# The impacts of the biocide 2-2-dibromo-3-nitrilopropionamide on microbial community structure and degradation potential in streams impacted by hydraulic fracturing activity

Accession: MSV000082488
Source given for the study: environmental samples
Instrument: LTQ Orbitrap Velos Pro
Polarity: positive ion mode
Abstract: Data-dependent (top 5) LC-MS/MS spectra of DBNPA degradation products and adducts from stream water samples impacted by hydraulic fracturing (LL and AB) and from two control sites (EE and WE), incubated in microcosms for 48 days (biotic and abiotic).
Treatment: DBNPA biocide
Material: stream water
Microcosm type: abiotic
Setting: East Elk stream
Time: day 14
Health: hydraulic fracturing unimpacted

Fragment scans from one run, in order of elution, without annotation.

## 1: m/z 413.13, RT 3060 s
404.7842/2
404.2813/6
403.7914/5
395.7789/2
395.2774/5
395.1241/16
395.0663/33
377.1130/3
368.0764/100
341.0918/2
340.7503/1
340.2594/1
331.7464/1
323.0812/2

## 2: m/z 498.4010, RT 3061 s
482.3439/19
482.3186/12
482.2842/10
481.3376/100
481.3017/39
481.1026/13
480.9868/5
480.7262/10
471.3505/7
391.7428/8
382.2334/21
371.2645/7
369.2174/13
355.2225/22
354.2384/21
337.2119/32
272.1967/6
255.1700/9

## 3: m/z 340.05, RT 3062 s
331.2537/65
322.2484/2
322.0344/5
276.7274/100
267.7224/4
228.1593/5
227.1753/15
210.1488/23
209.1648/1

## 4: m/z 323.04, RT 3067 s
305.0278/16
304.0243/100
295.0239/42
251.0341/32
223.0390/3
175.0025/3

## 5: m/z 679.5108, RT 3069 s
679.5157/100
663.5133/2
662.5100/11
661.5065/25
644.4995/2
643.4958/3
569.4793/2
563.4041/2
562.3996/4
453.3672/2
453.3462/2
452.3630/7
436.3204/4
435.3364/10
337.2150/1
336.2306/5
326.2826/3
209.1665/2

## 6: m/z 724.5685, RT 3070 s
706.4579/30
706.2027/14
679.4197/13
678.5012/17
665.0201/7
641.5344/6
609.4058/9
573.4629/6
532.5046/6
524.1197/100
523.1169/40
506.1094/22
454.0639/5
448.7013/5
447.7991/5
354.0978/6
313.0856/5
195.9080/5

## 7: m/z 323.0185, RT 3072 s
323.0184/100
305.0275/6
304.0240/34
295.0237/13
251.0338/11
223.0389/1
175.0024/1

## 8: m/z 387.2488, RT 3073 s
387.2489/10
369.2382/100
369.0803/4
355.2229/33
337.2122/44
259.2017/2
242.1752/4
228.1595/4
227.1756/4
210.1490/4

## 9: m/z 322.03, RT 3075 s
304.0253/100
303.0415/1
295.0248/9
251.0348/6
175.0030/2

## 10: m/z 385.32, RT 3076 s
376.2605/3
375.7598/8
368.2542/2
368.0766/100
367.2216/3
367.0924/11
367.0645/2
366.8002/1
366.7155/2
362.7693/2
353.2072/9
350.0658/4
335.2293/4
334.7277/12
314.7114/1
298.1762/2
234.1777/3
175.0025/3

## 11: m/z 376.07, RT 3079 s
359.0397/60
357.2296/1
341.0291/100
338.7472/1
323.0184/14

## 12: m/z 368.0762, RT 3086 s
368.0767/2
359.7157/4
359.2145/10
351.0694/54
350.0660/100
323.0378/1
322.0345/2

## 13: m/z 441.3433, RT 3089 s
441.3440/32
425.3209/18
424.3173/100
423.3337/29
406.3069/3
355.2426/5
354.2391/36
338.2160/2
337.2124/33
336.2285/9
314.2805/20
297.2540/7
244.2022/26
228.1596/2
227.1757/5
210.1491/8
209.1651/3
198.1490/11

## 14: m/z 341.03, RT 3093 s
331.7573/22
331.2557/63
326.2819/1
322.2507/2
285.2425/1
277.2307/29
276.7291/100
268.2257/1
267.7239/4
228.1802/1
228.1605/6
227.1766/21
211.1532/3
210.1500/31
209.1660/2
182.1547/1

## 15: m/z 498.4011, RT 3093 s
482.3454/23
482.3193/6
482.2845/9
481.3402/100
481.3043/34
481.1058/12
480.7286/9
471.3543/5
454.2922/5
452.9927/5
391.7450/10
382.2344/16
371.2668/5
369.2187/35
355.2243/20
354.2404/18
337.2134/29
255.1714/9

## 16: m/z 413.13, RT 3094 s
404.7833/1
404.2818/5
403.7913/4
395.7791/3
395.2775/6
395.1243/14
395.0663/55
377.1130/3
368.0764/100
341.0918/3
340.7500/1
331.7462/2
323.0817/2
175.0025/1

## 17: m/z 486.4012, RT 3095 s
469.3104/31
468.3058/100
468.0686/6
454.3276/5
454.2915/7
450.3161/9
441.1270/8
369.2383/10
359.2732/5
356.2258/8
355.2232/56
354.2387/8
338.2156/16
337.2122/47
259.2020/5
245.1859/7
242.1390/4
210.1488/5

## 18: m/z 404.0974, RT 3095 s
395.7793/7
395.2773/88
395.1944/22
394.7866/15
394.6946/16
386.2358/17
386.0667/100
385.0818/44
372.2465/17
371.2444/70
370.2423/9
360.0499/16
359.0589/12
348.0501/9
346.7332/6
339.2183/9
337.2125/6
331.7457/19

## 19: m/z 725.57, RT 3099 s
707.5073/60
707.4674/100
699.5901/7
697.5313/8
689.4607/14
681.4898/9
608.4017/20
597.4344/9
581.3881/15
580.4057/20
525.1201/18
524.1180/10
498.3691/12
481.3394/21
471.3495/8
355.2224/8
337.2126/14
207.2452/7

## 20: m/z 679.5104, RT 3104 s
679.5162/100
662.5105/8
661.5070/17
644.4999/1
643.4962/3
569.4794/2
563.4045/1
562.4000/3
453.3675/2
453.3467/2
452.3633/7
436.3387/3
436.3210/3
435.3366/11
337.2152/1
336.2308/5
326.2828/3
209.1666/2

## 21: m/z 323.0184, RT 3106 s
323.0185/100
305.0275/5
304.0241/32
295.0237/14
251.0339/10
223.0389/1
175.0023/1

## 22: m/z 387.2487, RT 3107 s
387.2490/8
369.2383/100
369.0803/5
355.2230/34
351.0694/1
337.2122/43
323.1967/1
259.2018/2
242.1752/3
228.1595/4
227.1756/5
210.1490/3

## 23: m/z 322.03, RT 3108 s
322.0346/12
304.0240/100
303.0399/1
295.0237/9
251.0338/7
175.0024/1

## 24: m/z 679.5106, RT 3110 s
679.5158/100
663.5137/1
662.5101/11
661.5065/28
644.4996/1
643.4957/3
569.4791/1
563.4044/1
562.3998/4
453.3463/2
452.3630/6
436.3203/3
435.3364/8
337.2148/1
336.2306/4
326.2827/2
210.1504/1
209.1665/1

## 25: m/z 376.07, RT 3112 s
359.0396/61
357.2291/2
341.0290/100
323.0184/17

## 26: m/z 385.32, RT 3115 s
376.2726/2
375.7602/5
368.0766/100
367.2208/2
367.0924/11
367.0665/2
366.8003/2
366.7147/2
363.2727/2
362.7703/4
353.2069/6
350.0667/3
335.2294/4
334.7277/9
314.7122/2
298.1761/3
234.1778/3
175.0025/2

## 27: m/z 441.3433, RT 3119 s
441.3439/76
424.3174/100
423.3337/30
422.1142/4
412.0935/5
406.3069/2
354.2392/30
337.2125/27
336.2284/7
314.2805/16
297.2539/5
296.2698/1
244.2023/20
228.1595/1
227.1757/3
210.1491/4
209.1651/2
198.1491/7

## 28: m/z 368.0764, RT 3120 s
368.0755/2
360.2117/2
359.7156/6
359.2144/13
351.0693/92
350.0660/100
340.8923/1
337.2122/1
323.0380/2
322.0348/2

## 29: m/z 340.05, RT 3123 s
331.7559/6
331.2543/64
326.2803/1
322.2491/2
322.0346/2
277.2298/8
276.7279/100
267.7228/4
228.1596/5
227.1757/18
211.1525/1
210.1491/27
209.1651/2
182.1541/1

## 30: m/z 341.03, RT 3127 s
331.7571/20
331.2555/62
326.2815/1
322.2505/2
285.2424/1
277.2306/27
276.7289/100
267.7238/3
228.1800/1
228.1604/6
227.1765/20
211.1532/3
210.1499/30
209.1659/2
182.1548/1

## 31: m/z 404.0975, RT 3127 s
404.0950/8
395.7791/11
395.2777/100
395.1939/15
394.6946/6
394.1938/7
386.2348/8
386.0667/83
385.0819/52
372.2467/14
371.2445/61
370.2424/6
360.0500/9
359.0590/7
348.0504/9
339.2178/7
337.2120/8
331.7457/17

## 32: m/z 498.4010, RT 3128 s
482.3444/20
482.3176/9
482.2852/10
481.3764/18
481.3383/100
481.3030/33
481.1046/12
480.9852/8
480.7274/9
452.9901/11
424.3171/10
391.7435/12
382.2336/16
369.2171/9
355.2222/22
354.2384/23
337.2120/34
255.1700/8

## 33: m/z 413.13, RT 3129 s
404.7844/2
404.2830/9
403.7915/3
395.7794/10
395.2779/19
395.1246/14
395.0664/76
377.1131/4
369.0792/2
368.0765/100
341.0919/4
340.7510/5
340.2593/1
337.2123/2
331.7461/3
323.0815/4
304.0238/2
175.0027/2

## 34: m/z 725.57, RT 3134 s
708.4900/10
707.5063/60
707.4680/100
697.5206/8
689.4552/12
681.4914/14
608.4037/19
581.3937/12
580.4082/14
525.1198/10
524.1171/11
498.3634/8
481.3411/10
471.3534/10
453.3415/14
355.2227/7
354.2390/7
337.2118/14

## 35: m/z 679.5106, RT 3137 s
679.5154/100
663.5132/2
662.5096/13
661.5062/30
644.4995/2
643.4957/4
569.4788/2
563.4038/1
562.3995/4
453.3666/2
453.3460/3
452.3628/7
436.3203/4
435.3362/10
337.2148/1
336.2304/5
326.2825/3
209.1664/2

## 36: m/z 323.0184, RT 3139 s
323.0200/100
305.0289/5
304.0255/34
295.0251/15
251.0350/11
223.0398/1
175.0033/1

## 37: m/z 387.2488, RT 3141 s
387.2487/17
369.2381/100
369.0801/5
355.2228/34
351.0694/1
337.2121/47
259.2016/2
242.1751/4
228.1594/4
227.1755/5
210.1489/5

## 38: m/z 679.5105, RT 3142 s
679.5154/100
663.5135/1
662.5096/10
661.5062/24
644.4991/1
643.4955/3
569.4789/1
563.4042/1
562.3994/3
453.3668/1
453.3459/2
452.3628/6
436.3201/3
435.3362/8
337.2146/1
336.2304/4
326.2825/2
209.1664/1

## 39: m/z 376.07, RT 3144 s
359.0397/59
341.0291/100
323.0186/17
304.0605/2

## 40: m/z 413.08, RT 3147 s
413.0766/100
404.7849/44
404.2832/76
395.7796/19
395.2782/69
395.0667/12
368.0766/12
355.2229/5
347.7410/5
341.2531/6
340.7514/23
340.2595/3
337.2122/6
332.2479/3
331.7462/17
228.1595/4
227.1755/5
210.1490/6

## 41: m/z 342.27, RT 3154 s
332.7589/43
332.2574/25
331.7562/3
324.2646/29
314.2803/26
278.2322/44
277.7310/64
277.2293/27
276.7276/6
255.1704/100
228.1787/11
228.1593/4
227.1756/11
212.1553/4
211.1522/17
210.1489/18
198.1489/41
145.1336/4

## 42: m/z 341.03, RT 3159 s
331.7575/21
331.2557/60
326.2812/1
322.2506/2
277.2308/28
276.7291/100
268.2255/1
267.7240/3
228.1606/6
227.1766/21
211.1532/3
210.1500/31
209.1661/1
182.1549/1

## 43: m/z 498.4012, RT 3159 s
482.3456/11
482.3196/6
482.2883/7
481.3405/100
481.3040/27
481.1057/9
480.9897/8
480.7285/5
452.9926/8
424.3186/23
412.2451/10
382.2355/18
355.2243/18
354.2401/18
337.2135/29
302.2083/8
272.1981/6
255.1714/8

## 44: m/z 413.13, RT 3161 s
404.7849/42
404.2831/100
395.7797/13
395.2782/40
395.0666/9
368.0766/4
355.2229/4
349.2648/2
347.7410/5
341.2531/5
340.7514/21
337.2122/5
332.2479/3
331.7463/14
245.1861/3
228.1595/3
227.1755/3
210.1490/4

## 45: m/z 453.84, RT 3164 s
453.8454/14
444.8403/3
444.3388/10
435.3335/100
417.3230/3
389.8124/4
343.3072/2
340.2597/1
336.2285/11
326.2808/1
226.1917/5
210.1492/4
209.1652/11

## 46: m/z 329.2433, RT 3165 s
329.2435/17
311.2330/14
297.2174/2
242.1387/35
224.1282/6
198.1488/100
197.1648/1
170.1540/9
114.0914/16

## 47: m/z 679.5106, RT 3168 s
679.5155/100
663.5136/1
662.5098/10
661.5063/21
644.4992/1
643.4957/3
569.4789/2
563.4036/1
562.3993/4
453.3670/2
453.3459/2
452.3629/7
436.3204/4
435.3362/11
337.2147/1
336.2304/5
326.2825/3
209.1664/2

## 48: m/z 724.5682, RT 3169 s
706.5044/2
706.4531/2
706.2050/7
679.4107/1
678.4993/1
631.1551/2
524.1189/100
523.1155/46
506.1081/46
505.1048/17

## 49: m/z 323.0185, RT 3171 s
323.0199/100
305.0289/5
304.0254/33
295.0250/14
251.0350/10
223.0400/1
175.0032/1

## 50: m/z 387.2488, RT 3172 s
387.2489/2
369.2383/100
369.0803/5
355.2229/33
337.2122/41
259.2018/2
242.1752/3
228.1595/3
227.1756/4
210.1490/2

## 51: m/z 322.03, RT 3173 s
322.0345/9
305.0274/3
304.0240/100
303.0400/2
295.0236/27
251.0338/21
223.0389/2
175.0022/2

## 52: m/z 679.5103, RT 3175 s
679.5135/100
662.5079/3
661.5045/9
644.4973/1
643.4937/3
569.4772/1
563.4022/1
562.3979/3
453.3658/1
453.3450/1
452.3615/5
437.3220/1
436.3188/3
435.3349/5
337.2137/1
336.2294/3
326.2815/2
209.1657/1

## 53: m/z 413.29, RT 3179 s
413.2874/3
404.7849/46
404.2831/100
395.7797/14
395.2781/49
395.1245/14
395.0665/21
377.1132/3
368.0766/72
355.2230/4
347.7410/5
341.2528/5
340.7512/21
340.2594/4
337.2123/5
331.7462/13
227.1755/4
210.1490/4

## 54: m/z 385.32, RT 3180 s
376.2731/2
375.7600/5
368.0766/100
367.2712/3
367.2211/2
367.0923/11
367.0647/3
363.2727/2
362.7703/5
357.0583/2
353.2071/7
350.0661/3
335.2293/3
334.7278/10
298.1761/22
234.1776/3
198.1489/10
175.0027/3

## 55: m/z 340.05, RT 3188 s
331.7557/11
331.2541/62
326.2799/2
322.2487/2
322.0347/2
277.2295/15
276.7278/100
267.7227/4
228.1595/5
227.1755/20
211.1522/2
210.1490/29
209.1649/2
182.1541/2

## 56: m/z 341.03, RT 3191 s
331.7571/21
331.2555/61
326.2812/1
322.2503/2
322.0358/1
285.2423/1
277.2306/27
276.7289/100
268.2252/1
267.7238/3
228.1803/1
228.1604/6
227.1765/20
211.1531/3
210.1498/31
209.1658/2
182.1547/1

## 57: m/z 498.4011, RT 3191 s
489.8300/9
482.3451/19
482.3171/8
482.2870/11
481.3403/100
481.3042/41
481.1068/13
480.9893/8
480.7288/12
454.1051/7
391.7438/7
382.2353/20
372.2501/7
371.2664/6
355.2242/21
354.2398/17
337.2134/32
255.1714/11

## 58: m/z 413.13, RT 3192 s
404.7849/15
404.2830/72
403.7910/4
395.7794/6
395.2779/27
395.1244/16
395.0663/66
394.0825/3
377.1130/4
368.0765/100
355.2228/3
347.7411/3
341.0920/3
340.7511/9
340.2594/2
337.2123/2
331.7457/5
323.0813/3

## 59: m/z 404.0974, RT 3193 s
395.7796/4
395.2779/100
395.1937/7
394.1951/3
386.0664/38
385.0818/11
372.2472/10
371.2446/47
370.2418/5
369.2379/4
360.0501/5
359.0594/4
340.7511/6
339.2183/6
337.2122/8
331.7460/23
227.1758/3
210.1490/4

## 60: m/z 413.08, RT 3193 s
413.0766/100
404.7849/4
404.2831/15
403.7915/1
395.7795/9
395.2781/20
395.1245/5
395.0665/17
377.1132/2
368.0766/39
355.2229/1
347.7411/1
341.2529/2
340.7511/6
337.2123/2
331.7461/4
227.1755/1
210.1490/1

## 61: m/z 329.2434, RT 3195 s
329.2435/32
311.2330/14
242.1387/37
224.1282/5
198.1488/100
170.1540/10
114.0914/17

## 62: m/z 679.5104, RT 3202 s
679.5155/100
662.5098/9
661.5063/20
644.4993/2
643.4957/3
569.4788/2
563.4039/1
562.3995/4
453.3671/2
453.3462/2
452.3629/7
436.3384/3
436.3205/3
435.3362/11
337.2148/1
336.2305/5
326.2825/3
209.1664/2

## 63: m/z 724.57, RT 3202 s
707.5046/2
706.4593/1
706.2047/5
631.1575/2
617.3099/1
524.1190/100
523.1155/48
506.1085/30
505.1053/12
336.2191/1
329.7108/1

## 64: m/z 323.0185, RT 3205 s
323.0199/100
305.0288/5
304.0254/32
295.0250/13
251.0349/11
223.0399/1
175.0031/1

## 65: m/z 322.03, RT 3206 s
322.0347/12
304.0241/100
303.0401/2
295.0238/6
251.0340/5
175.0022/1

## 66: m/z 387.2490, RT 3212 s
387.2487/5
369.2382/100
369.0801/4
355.2229/32
337.2121/42
259.2017/2
242.1751/3
228.1595/3
227.1755/4
210.1490/3

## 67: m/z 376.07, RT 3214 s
359.0397/62
347.0663/1
341.0291/100
323.0184/16
296.9821/1

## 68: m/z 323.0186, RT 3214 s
323.0185/100
305.0276/6
295.0237/25
251.0339/20
223.0390/2

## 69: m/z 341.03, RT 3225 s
331.7574/21
331.2557/63
326.2820/1
322.2505/2
285.2421/1
277.2307/29
276.7291/100
268.2254/1
267.7238/4
228.1802/1
228.1606/6
227.1766/21
211.1533/3
210.1500/31
209.1660/1
182.1548/1

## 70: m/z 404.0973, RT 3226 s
404.0948/5
395.2779/100
395.1932/8
386.2346/5
386.0665/54
385.2597/4
385.0819/30
372.2469/27
371.2444/99
370.2421/10
369.2375/5
360.0504/10
359.0596/6
339.2182/14
337.2128/9
331.7460/20
328.2555/5
210.1487/5

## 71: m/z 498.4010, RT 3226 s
482.3438/18
482.3158/7
482.2863/10
482.0619/9
481.3385/100
481.3032/39
481.1045/12
480.7273/13
392.2466/5
391.7441/11
382.2339/21
372.2488/7
371.2654/5
355.2232/22
354.2390/17
337.2123/33
272.1968/5
255.1705/12

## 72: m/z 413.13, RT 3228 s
404.7848/6
404.2827/31
403.7912/4
395.7791/3
395.2777/13
395.1241/18
395.0663/43
394.0823/1
384.0503/1
377.1129/4
368.0764/100
347.7409/1
341.0921/2
340.7509/4
340.2594/1
337.2122/1
331.7460/3
323.0814/2

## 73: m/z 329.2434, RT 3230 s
329.2435/40
311.2329/14
242.1387/38
224.1282/6
198.1488/100
197.1649/1
170.1540/11
114.0913/17

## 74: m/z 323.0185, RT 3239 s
323.0198/100
305.0288/5
304.0253/34
295.0249/14
251.0350/11
223.0398/1
175.0031/1
